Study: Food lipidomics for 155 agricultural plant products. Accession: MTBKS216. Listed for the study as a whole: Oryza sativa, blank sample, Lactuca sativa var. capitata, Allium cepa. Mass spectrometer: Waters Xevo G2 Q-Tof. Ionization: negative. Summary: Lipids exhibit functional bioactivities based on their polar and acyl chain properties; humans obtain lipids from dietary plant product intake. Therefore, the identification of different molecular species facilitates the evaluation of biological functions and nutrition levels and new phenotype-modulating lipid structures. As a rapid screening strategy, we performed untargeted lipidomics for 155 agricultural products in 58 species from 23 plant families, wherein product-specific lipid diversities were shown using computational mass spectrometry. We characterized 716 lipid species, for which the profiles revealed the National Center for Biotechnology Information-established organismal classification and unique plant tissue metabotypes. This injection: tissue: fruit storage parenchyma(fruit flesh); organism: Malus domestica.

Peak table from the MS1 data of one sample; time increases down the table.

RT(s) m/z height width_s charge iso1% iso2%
237 815.536 1.2e2 2 - - -
237 101.929 1.6e2 3 - - -
237 803.562 1.2e2 2 - - -
237 191.019 1.2e2 2 - - -
238 788.558 3.0e2 2 - - -
238 723.523 2.9e2 3 - - -
238 870.559 2.0e2 2 - - -
238 818.533 4.7e2 3 - - -
238 940.529 3.0e2 4 - - -
238 888.560 2.6e2 3 1 72 -
238 879.542 2.3e2 3 - - -
238 867.589 1.2e2 3 - - -
239 844.546 3.8e2 3 1 72 -
239 894.554 3.5e2 3 1 88 -
240 841.570 3.7e2 4 - - -
240 1494.037 3.6e2 7 - - -
240 865.581 3.0e2 3 - - -
240 686.490 2.6e2 7 - - -
240 838.520 2.4e2 4 - - -
240 383.355 4.4e2 8 - - -
240 384.361 1.9e2 3 - - -
240 938.552 1.0e2 5 - - -
241 784.525 2.2e2 5 - - -
241 148.051 1.8e2 4 - - -
242 806.484 2.8e2 7 - - -
242 144.884 2.5e2 7 - - -
242 700.487 1.6e2 7 - - -
242 864.583 1.1e2 10 - - -
243 685.489 4.4e2 8 - - -
244 693.443 2.2e2 6 - - -
244 839.447 1.2e2 8 - - -
244 144.053 9.9e1 7 - - -
244 109.038 3.4e2 8 - - -
244 953.577 3.0e2 5 - - -
244 137.013 1.8e2 5 - - -
244 146.036 1.4e2 7 - - -
244 841.598 1.4e2 7 - - -
246 951.599 2.2e2 6 - - -
246 817.528 3.8e2 8 - - -
246 695.468 3.5e2 5 - - -
246 670.444 1.4e2 9 - - -
246 111.010 9.5e1 9 - - -
247 142.884 2.7e2 6 - - -
247 776.547 1.5e2 4 1 72 -
247 856.546 1.1e2 5 - - -
247 873.516 1.0e2 7 - - -
248 320.718 3.3e2 2 - - -
248 787.533 3.2e2 6 - - -
248 191.019 2.6e2 5 - - -
248 691.424 4.4e2 2 - - -
248 788.547 4.4e2 3 - - -
248 692.436 2.1e2 5 - - -
248 322.717 2.0e2 6 - - -
248 134.036 1.9e2 3 - - -
248 331.952 1.5e2 3 - - -
249 121.042 4.4e2 5 - - -
249 854.550 2.5e2 5 - - -
249 130.039 2.2e2 9 - - -
249 144.883 1.9e2 2 - - -
249 696.475 1.6e2 5 - - -
249 123.056 1.2e2 2 - - -
249 917.546 2.5e2 5 - - -
249 107.024 1.1e2 11 - - -
251 816.440 2.2e2 5 - - -
251 776.536 1.6e2 4 - - -
252 1561.130 4.2e2 10 - - -
252 814.433 4.2e2 7 - - -
252 841.560 2.5e2 6 - - -
252 1475.099 1.8e2 4 - - -
252 783.503 1.6e2 6 - - -
252 989.650 1.1e2 6 - - -
253 840.552 2.4e2 6 - - -
253 782.487 2.3e2 4 - - -
253 744.555 2.3e2 3 - - -
253 299.209 2.0e2 4 - - -
253 279.235 1.1e2 7 - - -
255 951.491 3.2e2 7 - - -
255 397.367 1.4e2 5 - - -
255 812.462 1.3e2 9 - - -
255 717.516 4.4e2 8 - - -
255 816.574 4.0e2 5 - - -
255 1456.035 3.6e2 6 - - -
256 848.541 4.6e2 2 - - -
256 1498.090 2.6e2 3 - - -
256 821.551 2.0e2 5 - - -
256 769.540 1.5e2 5 - - -
257 136.053 3.9e2 3 - - -
257 891.591 3.4e2 5 - - -
257 833.540 1.9e2 6 - - -
257 856.522 1.9e2 4 - - -
257 1586.171 1.4e2 7 - - -
257 800.562 1.3e2 4 - - -
258 182.841 2.8e2 4 - - -
258 670.457 1.9e2 5 - - -
258 830.552 1.8e2 4 - - -
259 187.941 3.0e2 4 - - -
259 227.942 1.8e2 4 - - -
260 845.560 4.3e2 6 - - -
260 963.637 3.4e2 3 - - -
260 950.478 3.2e2 3 - - -
